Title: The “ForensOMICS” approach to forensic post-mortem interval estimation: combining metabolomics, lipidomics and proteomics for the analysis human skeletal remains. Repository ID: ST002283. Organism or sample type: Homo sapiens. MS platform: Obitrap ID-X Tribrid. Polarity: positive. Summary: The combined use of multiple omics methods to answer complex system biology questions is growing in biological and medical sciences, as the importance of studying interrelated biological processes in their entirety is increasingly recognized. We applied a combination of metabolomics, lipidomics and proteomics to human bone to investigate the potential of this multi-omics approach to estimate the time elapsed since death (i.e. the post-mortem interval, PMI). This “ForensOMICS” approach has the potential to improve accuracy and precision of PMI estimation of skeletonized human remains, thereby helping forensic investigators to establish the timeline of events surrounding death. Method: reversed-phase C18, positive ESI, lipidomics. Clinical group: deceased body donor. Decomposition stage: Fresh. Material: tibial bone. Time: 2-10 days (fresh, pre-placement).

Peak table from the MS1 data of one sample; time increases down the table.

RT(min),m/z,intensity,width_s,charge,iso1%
8.07,888.692,8.7e5,24,-,-
8.07,775.986,7.3e5,5,-,-
8.07,782.613,7.2e5,6,-,-
8.07,751.628,7.2e5,5,-,-
8.07,866.600,6.9e5,8,-,-
8.07,1034.858,5.7e5,12,-,-
8.08,852.692,1.2e6,9,-,-
8.08,755.621,7.7e5,4,-,-
8.09,868.684,7.4e5,5,-,-
8.09,915.690,6.2e5,5,-,-
8.10,712.572,1.5e6,6,1,58
8.11,640.536,9.8e5,30,-,-
8.11,508.326,6.3e5,12,-,-
8.11,801.062,5.8e5,5,-,-
8.12,469.361,6.9e5,21,-,-
8.12,698.592,6.5e5,4,-,-
8.12,673.496,6.0e5,4,-,-
8.13,923.694,2.7e6,19,-,-
8.13,592.754,2.6e6,6,-,-
8.13,594.445,2.4e6,12,-,-
8.13,800.624,2.2e6,3,1,37
8.13,505.892,1.9e6,10,-,-
8.13,712.606,1.9e6,16,1,44
8.13,535.902,1.9e6,26,-,-
8.13,644.494,1.7e6,18,1,44
8.13,946.153,1.4e6,3,-,-
8.13,377.327,1.4e6,7,-,-
8.13,598.086,1.3e6,8,-,-
8.13,534.388,1.3e6,5,-,-
8.13,483.409,1.3e6,2,-,-
8.13,616.960,1.2e6,3,-,-
8.13,537.677,1.2e6,6,-,-
8.13,709.445,1.1e6,10,-,-
8.13,578.413,1.1e6,24,-,-
8.13,584.473,1.0e6,23,-,-
8.13,612.761,1.0e6,7,-,-
8.13,776.640,1.0e6,9,-,-
8.13,829.615,9.1e5,14,-,-
8.13,680.806,9.0e5,8,-,-
8.13,665.921,8.4e5,33,-,-
